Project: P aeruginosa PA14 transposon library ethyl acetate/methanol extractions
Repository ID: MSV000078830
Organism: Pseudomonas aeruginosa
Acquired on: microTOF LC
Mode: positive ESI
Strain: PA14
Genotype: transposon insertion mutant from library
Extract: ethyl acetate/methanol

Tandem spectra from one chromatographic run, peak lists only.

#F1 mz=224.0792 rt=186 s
(152.047,5)
(153.045,5)
(170.061,4)
(171.052,5)
(179.059,100)
(180.062,18)
(181.069,5)
(207.054,35)
(208.057,5)

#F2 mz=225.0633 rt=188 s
(170.056,5)
(178.027,5)
(179.061,100)
(180.065,17)
(197.072,10)
(198.076,6)
(207.054,56)
(208.059,10)
(225.066,13)

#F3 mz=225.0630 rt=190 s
(152.049,15)
(170.057,13)
(171.054,7)
(178.031,8)
(179.059,100)
(180.065,52)
(197.077,8)
(207.056,37)
(208.058,12)
(225.062,19)

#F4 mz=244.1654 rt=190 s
(131.067,11)
(144.046,9)
(159.067,60)
(172.077,23)
(182.977,8)
(185.081,13)
(204.949,8)
(215.081,8)
(219.110,10)
(244.169,100)

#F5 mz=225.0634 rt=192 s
(152.048,11)
(170.048,4)
(179.059,100)
(180.065,34)
(207.054,37)
(208.057,9)

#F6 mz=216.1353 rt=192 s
(131.071,6)
(159.066,76)
(160.072,7)
(172.075,20)
(216.137,100)

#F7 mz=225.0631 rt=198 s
(159.066,5)
(170.058,5)
(171.055,5)
(179.060,100)
(180.064,27)
(207.053,35)
(225.066,8)

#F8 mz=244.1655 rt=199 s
(146.054,6)
(158.057,4)
(159.066,27)
(160.073,11)
(172.075,28)
(177.060,4)
(184.074,17)
(186.083,7)
(242.156,4)
(244.169,100)

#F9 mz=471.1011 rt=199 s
(228.140,10)
(244.171,33)
(247.046,100)
(248.055,13)
(268.210,8)
(274.172,10)
(317.902,13)
(409.175,7)
(415.297,8)
(415.959,9)

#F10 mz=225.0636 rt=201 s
(152.049,9)
(153.045,5)
(179.060,100)
(180.064,21)
(197.069,10)
(207.055,33)
(208.061,7)

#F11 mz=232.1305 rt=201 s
(159.069,100)
(162.059,21)
(172.075,39)
(173.079,16)
(175.061,10)
(179.058,10)
(186.090,21)
(187.095,15)
(230.160,16)
(232.133,67)

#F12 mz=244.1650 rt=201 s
(156.084,10)
(158.057,24)
(159.068,100)
(160.072,23)
(162.057,8)
(172.073,42)
(173.073,16)
(184.071,28)
(185.087,18)
(242.156,20)

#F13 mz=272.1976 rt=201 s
(159.067,67)
(175.055,11)
(179.052,19)
(184.077,17)
(185.080,12)
(186.098,11)
(206.054,15)
(224.063,11)
(270.185,57)
(272.199,100)

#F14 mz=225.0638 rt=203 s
(152.048,8)
(179.060,100)
(180.063,19)
(207.055,28)
(208.057,6)
(225.066,8)

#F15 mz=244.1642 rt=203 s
(158.057,10)
(159.065,20)
(160.070,10)
(172.077,16)
(173.082,4)
(177.042,4)
(184.069,6)
(185.079,12)
(217.134,5)
(244.168,100)

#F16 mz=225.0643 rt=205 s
(152.049,9)
(153.046,4)
(179.060,100)
(180.063,17)
(197.070,5)
(207.056,35)
(208.058,5)
(225.066,10)

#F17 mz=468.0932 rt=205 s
(196.015,10)
(207.053,18)
(244.040,12)
(244.167,47)
(247.046,100)
(248.050,13)
(253.044,35)
(262.059,17)
(319.244,9)
(338.899,11)

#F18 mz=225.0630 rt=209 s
(152.048,7)
(153.049,11)
(171.060,5)
(179.060,100)
(180.066,67)
(184.069,6)
(197.071,6)
(207.055,18)
(208.059,8)
(212.058,6)

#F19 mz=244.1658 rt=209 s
(130.061,7)
(146.057,6)
(159.067,100)
(160.071,14)
(172.077,44)
(173.079,12)
(184.074,20)
(185.083,15)
(186.094,8)
(242.154,14)

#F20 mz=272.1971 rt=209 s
(143.000,14)
(159.067,60)
(172.078,28)
(173.079,31)
(183.064,12)
(184.076,29)
(185.081,41)
(186.090,13)
(256.166,12)
(270.188,100)

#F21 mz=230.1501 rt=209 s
(88.032,7)
(146.057,13)
(158.057,16)
(159.067,100)
(160.070,12)
(172.068,17)
(175.052,16)
(182.099,7)
(186.090,9)
(199.097,9)

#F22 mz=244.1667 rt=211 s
(128.060,3)
(159.067,41)
(160.069,4)
(161.068,2)
(172.071,14)
(173.087,5)
(184.076,3)
(186.086,5)
(242.153,11)
(244.170,100)

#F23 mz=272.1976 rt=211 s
(132.902,5)
(159.068,26)
(160.071,7)
(172.072,18)
(173.079,11)
(184.074,34)
(185.083,8)
(198.090,6)
(270.184,34)
(272.201,100)

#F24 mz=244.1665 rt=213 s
(130.063,6)
(146.063,6)
(159.067,89)
(160.070,14)
(172.073,29)
(173.077,8)
(184.075,10)
(186.091,5)
(242.158,5)
(244.169,100)

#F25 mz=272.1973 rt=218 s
(118.064,8)
(159.066,58)
(160.069,7)
(172.076,21)
(179.060,8)
(184.072,32)
(185.080,19)
(186.091,14)
(270.187,38)
(272.201,100)

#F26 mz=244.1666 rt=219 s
(145.051,4)
(159.066,58)
(160.070,10)
(168.078,3)
(172.075,21)
(173.080,4)
(184.077,4)
(185.082,4)
(242.156,3)
(244.170,100)

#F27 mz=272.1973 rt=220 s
(158.063,4)
(159.068,29)
(168.076,4)
(172.072,24)
(184.075,31)
(185.081,16)
(186.089,5)
(198.088,3)
(270.183,39)
(272.200,100)

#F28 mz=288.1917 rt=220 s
(90.040,11)
(159.067,50)
(160.075,13)
(175.063,23)
(184.074,16)
(186.084,15)
(198.093,14)
(244.170,10)
(270.187,100)
(286.184,20)

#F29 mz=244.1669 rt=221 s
(130.060,3)
(146.057,2)
(159.066,44)
(160.069,10)
(168.084,3)
(172.077,14)
(173.082,3)
(184.074,2)
(242.150,2)
(244.170,100)

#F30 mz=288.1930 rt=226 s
(159.065,29)
(160.075,7)
(172.073,10)
(175.063,6)
(184.076,9)
(198.092,6)
(270.186,100)
(271.187,22)
(286.185,4)
(288.195,18)

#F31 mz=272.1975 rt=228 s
(159.065,21)
(160.074,6)
(168.082,3)
(172.073,16)
(173.084,3)
(184.073,25)
(185.081,12)
(186.082,6)
(270.184,33)
(272.201,100)

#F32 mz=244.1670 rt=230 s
(158.058,3)
(159.067,57)
(160.072,5)
(172.076,22)
(173.080,8)
(184.074,30)
(185.083,10)
(186.088,4)
(242.153,25)
(244.169,100)

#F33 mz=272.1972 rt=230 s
(159.066,26)
(168.079,5)
(172.075,24)
(173.080,6)
(184.073,23)
(185.079,11)
(186.085,5)
(198.094,6)
(270.185,41)
(272.200,100)

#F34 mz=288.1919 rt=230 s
(156.078,11)
(159.070,28)
(162.052,11)
(175.063,16)
(184.073,45)
(186.057,14)
(188.068,20)
(198.091,24)
(286.181,56)
(288.193,100)

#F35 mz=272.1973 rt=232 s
(159.068,30)
(160.068,6)
(168.080,6)
(172.074,20)
(173.082,4)
(184.074,24)
(185.082,9)
(198.083,4)
(270.183,38)
(272.201,100)

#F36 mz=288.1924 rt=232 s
(158.057,18)
(159.067,55)
(162.055,25)
(172.079,25)
(175.062,26)
(184.076,19)
(185.077,16)
(186.066,14)
(286.175,22)
(288.196,100)

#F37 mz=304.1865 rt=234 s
(159.066,31)
(175.058,11)
(176.067,17)
(183.068,11)
(184.074,18)
(198.090,15)
(241.137,12)
(286.180,100)
(287.187,12)
(304.187,26)

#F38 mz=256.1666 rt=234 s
(146.062,19)
(158.049,11)
(159.067,100)
(172.075,26)
(175.060,35)
(184.076,38)
(186.065,11)
(200.065,11)
(202.089,10)
(210.091,13)

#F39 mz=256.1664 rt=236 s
(146.061,16)
(158.057,11)
(159.067,100)
(172.074,13)
(175.064,29)
(184.076,39)
(185.085,13)
(186.057,26)
(198.093,10)
(256.168,31)

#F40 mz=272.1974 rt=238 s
(158.060,8)
(159.067,100)
(160.071,20)
(168.079,10)
(172.076,67)
(173.078,12)
(184.075,96)
(185.083,41)
(198.092,17)
(270.186,77)

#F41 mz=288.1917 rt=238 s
(159.071,13)
(162.054,20)
(174.053,6)
(175.061,22)
(186.069,7)
(188.068,7)
(194.910,7)
(270.183,9)
(286.182,24)
(288.193,100)

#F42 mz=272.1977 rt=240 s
(145.052,6)
(159.067,100)
(160.071,11)
(168.081,9)
(172.077,66)
(173.081,12)
(184.076,71)
(185.082,35)
(186.092,12)
(270.186,83)

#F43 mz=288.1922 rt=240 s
(158.059,49)
(159.067,76)
(162.055,30)
(174.053,35)
(175.061,67)
(176.069,32)
(184.072,25)
(186.058,40)
(198.093,30)
(286.181,100)

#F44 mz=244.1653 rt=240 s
(146.057,9)
(159.068,100)
(160.070,22)
(170.065,9)
(172.077,14)
(173.083,10)
(174.095,8)
(175.055,7)
(186.052,11)
(187.087,9)

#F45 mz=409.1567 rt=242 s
(156.977,5)
(166.033,5)
(169.061,5)
(203.019,5)
(215.016,5)
(247.087,6)
(289.105,11)
(294.188,5)
(297.038,5)
(409.161,100)

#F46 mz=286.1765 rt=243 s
(159.067,100)
(162.049,45)
(172.074,57)
(173.079,17)
(175.061,64)
(176.069,27)
(184.074,49)
(186.061,22)
(198.090,46)
(286.180,92)

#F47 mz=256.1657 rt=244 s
(146.057,14)
(159.065,82)
(172.076,46)
(173.088,17)
(175.064,48)
(184.077,20)
(186.056,100)
(188.066,12)
(200.073,17)
(256.170,49)

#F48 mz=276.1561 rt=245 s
(159.067,16)
(162.055,16)
(172.074,13)
(173.079,14)
(175.063,70)
(188.071,14)
(189.080,12)
(200.096,12)
(234.955,12)
(274.186,100)

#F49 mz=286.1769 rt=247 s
(159.066,47)
(162.057,17)
(172.078,26)
(175.062,19)
(184.073,20)
(185.083,19)
(186.062,22)
(188.068,16)
(198.091,64)
(286.181,100)

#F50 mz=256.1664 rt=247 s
(145.980,6)
(146.059,10)
(159.067,100)
(160.070,11)
(172.075,71)
(173.078,16)
(175.064,28)
(184.074,50)
(185.084,23)
(186.059,18)

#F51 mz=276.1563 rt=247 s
(130.066,5)
(159.062,13)
(160.070,12)
(172.074,5)
(175.061,34)
(188.069,7)
(202.090,7)
(212.064,5)
(273.211,13)
(274.187,100)

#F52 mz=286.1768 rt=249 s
(156.081,34)
(158.059,41)
(159.066,93)
(160.072,52)
(162.055,54)
(172.076,39)
(175.062,76)
(184.077,73)
(198.092,100)
(284.211,43)

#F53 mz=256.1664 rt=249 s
(147.066,14)
(158.057,13)
(159.069,83)
(168.078,38)
(172.074,47)
(175.061,66)
(184.074,100)
(185.083,41)
(186.060,35)
(256.169,72)

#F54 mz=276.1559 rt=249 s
(147.068,9)
(159.063,8)
(160.067,9)
(175.062,37)
(176.062,9)
(188.067,17)
(202.091,9)
(272.189,8)
(273.203,34)
(274.183,100)

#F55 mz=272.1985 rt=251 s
(159.067,32)
(160.071,5)
(172.075,19)
(173.080,3)
(184.075,23)
(185.082,11)
(186.087,6)
(198.091,2)
(270.186,37)
(272.202,100)

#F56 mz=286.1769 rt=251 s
(159.066,38)
(162.051,18)
(175.064,30)
(183.066,23)
(184.076,35)
(185.082,26)
(188.072,23)
(198.089,50)
(284.201,30)
(286.180,100)

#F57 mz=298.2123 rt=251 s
(159.067,100)
(160.067,23)
(172.074,96)
(173.079,34)
(185.087,15)
(186.078,17)
(198.090,29)
(202.075,19)
(210.092,16)
(296.209,28)

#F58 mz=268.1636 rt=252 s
(158.059,4)
(159.065,28)
(168.080,9)
(172.074,23)
(184.074,100)
(185.081,44)
(186.090,13)
(198.092,8)

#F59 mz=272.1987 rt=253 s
(159.068,40)
(160.072,3)
(172.074,21)
(173.079,5)
(184.075,28)
(185.082,11)
(186.088,7)
(198.090,3)
(270.187,34)
(272.202,100)

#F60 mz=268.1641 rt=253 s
(159.066,24)
(168.081,11)
(172.073,28)
(173.083,5)
(184.075,100)
(185.083,49)
(186.090,16)
(198.091,13)
